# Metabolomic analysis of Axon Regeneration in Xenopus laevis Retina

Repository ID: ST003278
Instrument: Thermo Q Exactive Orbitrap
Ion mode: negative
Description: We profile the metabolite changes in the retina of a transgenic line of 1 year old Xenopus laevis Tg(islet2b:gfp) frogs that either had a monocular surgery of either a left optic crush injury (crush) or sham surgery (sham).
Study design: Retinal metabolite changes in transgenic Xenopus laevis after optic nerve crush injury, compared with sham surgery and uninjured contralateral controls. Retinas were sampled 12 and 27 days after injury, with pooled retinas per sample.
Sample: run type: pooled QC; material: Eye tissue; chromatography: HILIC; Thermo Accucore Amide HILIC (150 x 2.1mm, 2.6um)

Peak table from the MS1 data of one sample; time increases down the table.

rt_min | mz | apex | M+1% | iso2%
3.13 | 112.973 | 2.2e3 | - | -
3.13 | 152.925 | 2.1e3 | - | -
3.19 | 107.993 | 2.3e4 | - | -
3.19 | 194.988 | 1.7e4 | - | -
3.19 | 105.018 | 1.2e4 | - | -
3.19 | 118.013 | 5.7e3 | - | -
3.19 | 102.956 | 5.6e3 | - | -
3.19 | 89.023 | 5.4e3 | - | -
3.19 | 104.953 | 2.0e3 | - | -
3.19 | 170.943 | 2.0e3 | - | -
3.19 | 189.057 | 1.9e3 | - | -
3.19 | 87.007 | 1.3e3 | - | -
3.19 | 157.063 | 1.2e3 | - | -
3.22 | 260.141 | 2.3e4 | 14 | -
3.22 | 248.961 | 2.0e4 | - | -
3.22 | 300.097 | 1.8e4 | - | -
3.22 | 189.931 | 1.6e4 | - | -
3.22 | 157.872 | 1.4e4 | - | -
3.22 | 245.947 | 9.6e3 | - | -
3.22 | 182.896 | 9.2e3 | - | -
3.22 | 383.157 | 8.5e3 | - | -
3.22 | 321.103 | 8.3e3 | - | -
3.22 | 316.948 | 8.2e3 | - | -
3.22 | 249.099 | 7.1e3 | - | -
3.22 | 288.088 | 5.4e3 | - | -
3.22 | 264.935 | 5.2e3 | - | -
3.22 | 188.933 | 5.0e3 | - | -
3.22 | 179.902 | 4.9e3 | - | -
3.22 | 190.004 | 4.7e3 | - | -
3.22 | 196.947 | 4.7e3 | - | -
3.22 | 384.936 | 4.5e3 | - | -
3.22 | 172.109 | 4.3e3 | - | -
3.22 | 267.953 | 4.1e3 | - | -
3.22 | 204.944 | 4.0e3 | - | -
3.22 | 332.922 | 3.9e3 | - | -
3.22 | 145.941 | 3.6e3 | - | -
3.22 | 286.089 | 3.5e3 | - | -
3.22 | 150.941 | 3.4e3 | - | -
3.22 | 145.030 | 3.3e3 | - | -
3.22 | 238.932 | 2.9e3 | - | -
3.22 | 254.080 | 2.9e3 | - | -
3.22 | 163.005 | 2.8e3 | - | -
3.22 | 172.119 | 2.3e3 | - | -
3.22 | 850.562 | 2.2e3 | 47 | -
3.22 | 789.450 | 2.2e3 | - | -
3.22 | 133.991 | 2.0e3 | - | -
3.22 | 130.957 | 1.9e3 | - | -
3.22 | 111.019 | 1.9e3 | - | -
3.22 | 208.069 | 1.9e3 | - | -
3.22 | 164.057 | 1.9e3 | - | -
3.22 | 281.969 | 1.8e3 | - | -
3.22 | 452.923 | 1.7e3 | - | -
3.22 | 804.577 | 1.7e3 | - | -
3.22 | 172.069 | 1.6e3 | - | -
3.22 | 302.065 | 1.5e3 | - | -
3.22 | 116.024 | 1.5e3 | - | -
3.22 | 169.928 | 1.5e3 | - | -
3.22 | 160.022 | 1.3e3 | - | -
3.22 | 84.957 | 1.2e3 | - | -
3.22 | 174.955 | 1.2e3 | - | -
3.26 | 232.109 | 1.8e4 | 17 | -
3.26 | 235.926 | 1.1e4 | - | -
3.26 | 228.994 | 1.1e4 | - | -
3.26 | 172.093 | 1.0e4 | - | -
3.26 | 114.016 | 9.9e3 | - | -
3.26 | 172.081 | 9.5e3 | - | -
3.26 | 157.870 | 8.0e3 | - | -
3.26 | 219.091 | 7.7e3 | - | -
3.26 | 172.094 | 7.1e3 | - | -
3.26 | 172.027 | 7.0e3 | - | -
3.26 | 159.869 | 6.0e3 | - | -
3.26 | 117.018 | 5.4e3 | - | -
3.26 | 115.003 | 4.8e3 | - | -
3.26 | 249.942 | 4.3e3 | - | -
3.26 | 197.031 | 4.2e3 | - | -
3.26 | 131.035 | 3.8e3 | - | -
3.26 | 195.050 | 3.7e3 | - | -
3.26 | 117.019 | 3.0e3 | - | -
3.26 | 129.018 | 2.8e3 | - | -
3.26 | 112.952 | 2.8e3 | - | -
3.26 | 236.985 | 2.6e3 | - | -
3.26 | 332.123 | 2.5e3 | - | -
3.26 | 288.084 | 2.1e3 | - | -
3.26 | 164.102 | 2.1e3 | - | -
3.26 | 131.034 | 2.0e3 | - | -
3.26 | 208.059 | 1.8e3 | - | -
3.26 | 776.546 | 1.8e3 | - | -
3.26 | 162.041 | 1.8e3 | - | -
3.26 | 144.056 | 1.7e3 | - | -
3.26 | 112.991 | 1.7e3 | - | -
3.26 | 878.593 | 1.6e3 | - | -
3.26 | 405.205 | 1.6e3 | - | -
3.26 | 395.176 | 1.5e3 | - | -
3.26 | 108.934 | 1.5e3 | - | -
3.26 | 280.983 | 1.3e3 | - | -
3.29 | 107.993 | 1.7e4 | - | -
3.29 | 112.983 | 1.3e4 | - | -
3.29 | 214.021 | 9.9e3 | - | -
3.29 | 234.988 | 8.3e3 | - | -
3.29 | 172.147 | 5.6e3 | - | -
3.29 | 265.019 | 5.3e3 | - | -
3.29 | 172.064 | 4.6e3 | - | -
3.29 | 172.100 | 4.5e3 | - | -
3.29 | 218.088 | 4.0e3 | - | -
3.29 | 187.002 | 3.3e3 | - | -
3.29 | 116.999 | 2.1e3 | - | -
3.29 | 345.983 | 1.7e3 | - | -
3.29 | 132.019 | 1.5e3 | - | -
3.29 | 159.066 | 1.4e3 | - | -
3.29 | 509.289 | 1.2e3 | - | -
3.29 | 174.938 | 8.7e2 | - | -
3.33 | 90.994 | 2.5e3 | - | -
3.33 | 159.007 | 2.2e3 | - | -
3.33 | 229.937 | 1.5e3 | - | -
3.33 | 263.039 | 1.5e3 | - | -
3.33 | 184.992 | 1.0e3 | - | -
3.33 | 87.723 | 9.6e2 | - | -
3.35 | 172.096 | 3.8e3 | - | -
3.35 | 113.016 | 2.8e3 | - | -
3.48 | 211.806 | 3.8e3 | - | -
3.48 | 172.076 | 3.5e3 | - | -
3.48 | 172.097 | 3.4e3 | - | -
3.48 | 419.221 | 2.4e3 | - | -
3.48 | 112.952 | 2.3e3 | - | -
3.48 | 238.858 | 2.0e3 | - | -
3.48 | 107.985 | 1.8e3 | - | -
3.48 | 247.063 | 1.5e3 | - | -
3.48 | 262.120 | 1.4e3 | - | -
3.48 | 87.719 | 1.4e3 | - | -
3.48 | 112.991 | 1.2e3 | - | -
3.48 | 87.719 | 1.1e3 | - | -
3.52 | 180.899 | 2.4e4 | - | -
3.52 | 170.870 | 2.3e4 | - | -
3.52 | 176.817 | 1.9e4 | - | -
3.52 | 345.184 | 1.9e4 | 19 | -
3.52 | 146.938 | 1.8e4 | - | -
3.52 | 246.125 | 1.6e4 | 18 | -
3.52 | 300.097 | 1.1e4 | - | -
3.52 | 166.832 | 1.1e4 | - | -
3.52 | 298.097 | 1.0e4 | - | -
3.52 | 163.839 | 8.4e3 | - | -
3.52 | 105.018 | 8.1e3 | - | -
3.52 | 383.158 | 7.9e3 | - | -
3.52 | 264.136 | 7.8e3 | - | -
3.52 | 277.131 | 7.6e3 | - | -
3.52 | 105.959 | 7.6e3 | - | -
3.52 | 259.816 | 7.6e3 | - | -
3.52 | 155.970 | 7.4e3 | - | -
3.52 | 191.855 | 7.3e3 | - | -
3.52 | 284.081 | 7.2e3 | - | -
3.52 | 307.961 | 6.8e3 | - | -
3.52 | 129.975 | 6.7e3 | - | -
3.52 | 316.948 | 6.6e3 | - | -
3.52 | 263.115 | 6.4e3 | - | -
3.52 | 224.827 | 6.0e3 | - | -
3.52 | 188.933 | 5.5e3 | - | -
3.52 | 126.880 | 5.5e3 | - | -
3.52 | 214.880 | 5.5e3 | - | -
3.52 | 185.022 | 5.4e3 | - | -
3.52 | 180.813 | 5.1e3 | - | -
3.52 | 185.865 | 4.8e3 | - | -
3.52 | 231.071 | 4.6e3 | - | -
3.52 | 219.855 | 4.3e3 | - | -
3.52 | 213.803 | 4.1e3 | - | -
3.52 | 252.014 | 3.8e3 | - | -
3.52 | 308.172 | 3.7e3 | - | -
3.52 | 433.236 | 3.6e3 | - | -
3.52 | 227.794 | 3.4e3 | - | -
3.52 | 165.836 | 3.3e3 | - | -
3.52 | 126.904 | 2.7e3 | - | -
3.52 | 268.182 | 2.7e3 | - | -
3.52 | 141.867 | 2.6e3 | - | -
3.52 | 174.864 | 2.5e3 | - | -
3.52 | 206.789 | 2.5e3 | - | -
3.52 | 113.017 | 2.4e3 | - | -
3.52 | 227.130 | 2.3e3 | - | -
3.52 | 226.824 | 2.1e3 | - | -
3.52 | 272.062 | 2.1e3 | - | -
3.52 | 169.873 | 2.0e3 | - | -
3.52 | 134.868 | 1.9e3 | - | -
3.52 | 143.864 | 1.8e3 | - | -
3.52 | 322.106 | 1.8e3 | - | -
3.52 | 161.071 | 1.7e3 | - | -
3.52 | 157.063 | 1.6e3 | - | -
3.52 | 638.272 | 1.4e3 | - | -
3.52 | 233.007 | 1.4e3 | - | -
3.52 | 87.716 | 1.4e3 | - | -
3.52 | 438.244 | 1.3e3 | - | -
3.52 | 87.712 | 1.2e3 | - | -
3.52 | 222.811 | 1.2e3 | - | -
3.52 | 162.022 | 1.0e3 | - | -
3.56 | 157.870 | 2.0e4 | - | -
3.56 | 172.092 | 1.9e4 | 14 | 44
3.56 | 126.935 | 1.3e4 | - | -
3.56 | 305.964 | 9.6e3 | - | -
3.56 | 172.065 | 9.2e3 | - | -
3.56 | 135.075 | 8.2e3 | - | -
3.56 | 128.932 | 8.0e3 | - | -
3.56 | 172.028 | 7.7e3 | - | -
3.56 | 234.988 | 7.3e3 | - | -
3.56 | 382.164 | 7.2e3 | - | -
3.56 | 180.812 | 7.2e3 | - | -
3.56 | 162.902 | 7.0e3 | - | -
3.56 | 195.806 | 7.0e3 | - | -
3.56 | 172.112 | 6.7e3 | - | -
3.56 | 293.176 | 6.3e3 | - | -
3.56 | 293.090 | 5.9e3 | - | -
3.56 | 129.055 | 5.0e3 | - | -
3.56 | 122.975 | 4.6e3 | - | -
3.56 | 178.880 | 4.5e3 | - | -
3.56 | 287.152 | 4.5e3 | - | -
3.56 | 261.144 | 4.2e3 | - | -
3.56 | 311.169 | 4.1e3 | - | -
3.56 | 300.031 | 3.6e3 | - | -
3.56 | 257.047 | 3.2e3 | - | -
3.56 | 90.993 | 3.2e3 | - | -
3.56 | 183.920 | 3.0e3 | - | -
3.56 | 218.130 | 2.9e3 | - | -
3.56 | 173.108 | 2.9e3 | - | -
3.56 | 302.029 | 2.8e3 | - | -
3.56 | 144.894 | 2.6e3 | - | -
3.56 | 138.019 | 2.5e3 | - | -
3.56 | 309.959 | 2.5e3 | - | -
3.56 | 253.827 | 2.5e3 | - | -
3.56 | 91.011 | 2.3e3 | - | -
3.56 | 138.906 | 2.2e3 | - | -
3.56 | 339.182 | 2.1e3 | - | -
3.56 | 215.132 | 1.9e3 | - | -
3.56 | 121.028 | 1.9e3 | - | -
3.56 | 119.946 | 1.8e3 | - | -
3.56 | 112.997 | 1.8e3 | - | -
3.56 | 91.876 | 1.8e3 | - | -
3.56 | 152.925 | 1.8e3 | - | -
3.56 | 201.116 | 1.8e3 | - | -
3.56 | 218.103 | 1.7e3 | - | -
3.56 | 130.929 | 1.6e3 | - | -
3.56 | 387.231 | 1.6e3 | - | -
3.56 | 595.326 | 1.5e3 | - | -
3.56 | 116.024 | 1.5e3 | - | -
3.56 | 210.884 | 1.4e3 | - | -
3.56 | 87.714 | 1.3e3 | - | -
3.56 | 187.100 | 1.1e3 | - | -
3.56 | 281.126 | 1.1e3 | - | -
3.56 | 88.987 | 1.1e3 | - | -
3.56 | 212.041 | 1.0e3 | - | -
3.63 | 180.972 | 2.0e4 | - | -
3.63 | 107.993 | 1.7e4 | - | -
3.63 | 500.279 | 4.7e3 | 24 | -
3.63 | 218.088 | 3.1e3 | - | -
3.63 | 170.071 | 1.8e3 | - | -
3.63 | 137.023 | 1.2e3 | - | -
3.66 | 105.018 | 1.7e4 | - | -
3.66 | 111.019 | 1.8e3 | - | -
3.66 | 98.906 | 1.7e3 | - | -
3.66 | 189.057 | 1.4e3 | - | -
3.66 | 526.294 | 1.3e3 | - | -
3.66 | 160.022 | 1.2e3 | - | -
3.76 | 878.499 | 1.8e3 | - | -
3.76 | 174.938 | 1.1e3 | - | -
3.78 | 71.013 | 1.2e3 | - | -
3.78 | 634.334 | 1.2e3 | - | -
3.81 | 309.102 | 4.6e3 | - | -
3.81 | 498.263 | 4.3e3 | - | -
3.81 | 586.316 | 1.9e3 | - | -
3.81 | 165.018 | 1.6e3 | - | -
3.81 | 423.223 | 1.5e3 | - | -
3.81 | 261.099 | 1.3e3 | - | -
3.81 | 143.034 | 6.5e2 | - | -
3.83 | 248.961 | 2.3e4 | - | -
3.83 | 612.331 | 2.2e4 | 32 | 7
3.83 | 245.947 | 1.7e4 | - | -
3.83 | 156.056 | 1.5e4 | - | -
3.83 | 139.001 | 1.2e4 | - | -
3.83 | 566.347 | 1.1e4 | 30 | -
3.83 | 316.948 | 9.9e3 | - | -
3.83 | 268.076 | 9.5e3 | 16 | -
3.83 | 129.975 | 8.2e3 | - | -
3.83 | 384.936 | 5.7e3 | - | -
3.83 | 267.953 | 5.6e3 | - | -
3.83 | 540.331 | 5.2e3 | 32 | -
3.83 | 115.003 | 5.1e3 | - | -
3.83 | 538.316 | 5.1e3 | - | -
3.83 | 80.973 | 4.9e3 | - | -
3.83 | 142.896 | 4.8e3 | - | -
3.83 | 264.935 | 4.6e3 | - | -
3.83 | 105.959 | 4.5e3 | - | -
3.83 | 196.946 | 4.1e3 | - | -
3.83 | 192.051 | 3.7e3 | - | -
3.83 | 332.922 | 3.3e3 | - | -
3.83 | 232.932 | 3.2e3 | - | -
3.83 | 259.963 | 3.1e3 | - | -
3.83 | 127.000 | 3.0e3 | - | -
3.83 | 218.088 | 2.9e3 | - | -
3.83 | 140.985 | 2.9e3 | - | -
3.83 | 260.104 | 2.6e3 | - | -
3.83 | 238.932 | 2.6e3 | - | -
3.83 | 145.050 | 2.5e3 | - | -
3.83 | 309.959 | 2.5e3 | - | -
3.83 | 160.007 | 2.3e3 | - | -
3.83 | 400.910 | 2.3e3 | - | -
3.83 | 170.943 | 2.2e3 | - | -
3.83 | 246.947 | 1.9e3 | - | -
3.83 | 452.923 | 1.8e3 | - | -
3.83 | 187.018 | 1.7e3 | - | -
3.83 | 116.927 | 1.7e3 | - | -
3.83 | 629.321 | 1.6e3 | - | -
3.83 | 159.066 | 1.6e3 | - | -
3.83 | 229.937 | 1.5e3 | - | -
3.83 | 108.935 | 1.4e3 | - | -
3.83 | 87.719 | 1.4e3 | - | -
3.83 | 132.019 | 1.3e3 | - | -
3.83 | 214.048 | 1.3e3 | - | -
3.83 | 564.331 | 1.3e3 | - | -
3.83 | 150.941 | 1.2e3 | - | -
3.83 | 309.067 | 1.2e3 | - | -
3.83 | 121.040 | 9.6e2 | - | -
3.83 | 468.078 | 8.8e2 | - | -
3.88 | 107.993 | 2.0e4 | - | -
3.88 | 94.980 | 1.9e4 | - | -
3.88 | 102.956 | 6.5e3 | - | -
3.88 | 88.003 | 5.6e3 | - | -
3.88 | 192.928 | 5.0e3 | - | -
3.88 | 75.007 | 2.9e3 | - | -
3.88 | 260.039 | 2.7e3 | - | -
3.88 | 119.993 | 2.1e3 | - | -
3.88 | 194.915 | 1.8e3 | - | -
3.88 | 178.904 | 1.6e3 | - | -
3.88 | 144.029 | 1.2e3 | - | -
3.88 | 172.120 | 1.1e3 | - | -
3.88 | 419.085 | 1.1e3 | - | -
3.88 | 96.975 | 8.6e2 | - | -
3.91 | 218.089 | 1.9e3 | - | -
3.91 | 159.007 | 1.7e3 | - | -
3.91 | 170.996 | 1.4e3 | - | -
3.91 | 87.720 | 1.2e3 | - | -
3.95 | 680.319 | 1.6e3 | - | -
3.97 | 107.993 | 1.6e4 | - | -
3.97 | 303.050 | 2.6e3 | - | -
3.97 | 588.331 | 1.4e3 | - | -
4.00 | 130.956 | 3.6e3 | - | -
4.00 | 184.019 | 2.3e3 | - | -
4.02 | 146.938 | 1.7e4 | - | -
4.02 | 156.056 | 1.5e4 | - | -
4.02 | 157.872 | 1.4e4 | - | -
4.02 | 196.047 | 1.1e4 | - | -
4.02 | 298.097 | 9.3e3 | - | -
4.02 | 204.944 | 7.8e3 | - | -
4.02 | 182.022 | 7.8e3 | - | -
4.02 | 158.978 | 7.4e3 | - | -
4.02 | 182.988 | 6.6e3 | - | -
4.02 | 89.023 | 6.1e3 | - | -
4.02 | 145.941 | 5.9e3 | - | -
4.02 | 191.855 | 5.7e3 | - | -
4.02 | 172.147 | 5.2e3 | - | -
4.02 | 172.111 | 5.1e3 | - | -
4.02 | 188.933 | 4.9e3 | - | -
4.02 | 267.074 | 4.4e3 | - | -
4.02 | 203.947 | 3.4e3 | - | -
4.02 | 230.007 | 3.3e3 | - | -
4.02 | 155.970 | 3.0e3 | - | -
4.02 | 87.008 | 2.9e3 | - | -
4.02 | 167.931 | 2.8e3 | - | -
4.02 | 191.931 | 2.8e3 | - | -
4.02 | 160.837 | 2.7e3 | - | -
4.02 | 288.088 | 2.6e3 | - | -
4.02 | 308.172 | 2.6e3 | - | -
4.02 | 346.187 | 2.6e3 | - | -
4.02 | 159.878 | 2.4e3 | - | -
4.02 | 178.017 | 2.3e3 | - | -
4.02 | 209.041 | 2.0e3 | - | -
4.02 | 248.887 | 1.9e3 | - | -
4.02 | 240.855 | 1.8e3 | - | -
4.02 | 258.054 | 1.7e3 | - | -
4.02 | 539.319 | 1.5e3 | - | -
4.02 | 257.919 | 1.1e3 | - | -
4.07 | 144.991 | 2.1e4 | - | -
4.07 | 91.004 | 1.9e4 | - | -
4.07 | 112.983 | 8.6e3 | - | -
4.07 | 185.865 | 4.1e3 | - | -
4.07 | 172.064 | 4.1e3 | - | -
4.07 | 213.803 | 3.9e3 | - | -
4.07 | 211.806 | 3.1e3 | - | -
4.07 | 162.833 | 2.7e3 | - | -
4.07 | 215.800 | 1.9e3 | - | -
4.07 | 604.300 | 1.8e3 | - | -
4.07 | 92.974 | 1.6e3 | - | -
4.07 | 436.071 | 1.5e3 | - | -
4.07 | 172.069 | 1.4e3 | - | -
4.14 | 195.805 | 2.2e4 | - | -
4.14 | 199.799 | 1.3e4 | - | -
4.14 | 179.840 | 1.2e4 | - | -
4.14 | 199.796 | 5.3e3 | - | -
4.14 | 197.795 | 3.4e3 | - | -
4.14 | 183.920 | 2.9e3 | - | -
4.14 | 87.724 | 2.4e3 | - | -
4.14 | 144.056 | 1.6e3 | - | -
4.16 | 112.952 | 1.7e3 | - | -
4.16 | 293.115 | 1.4e3 | - | -
4.16 | 260.816 | 1.3e3 | - | -
4.19 | 139.001 | 9.2e3 | - | -
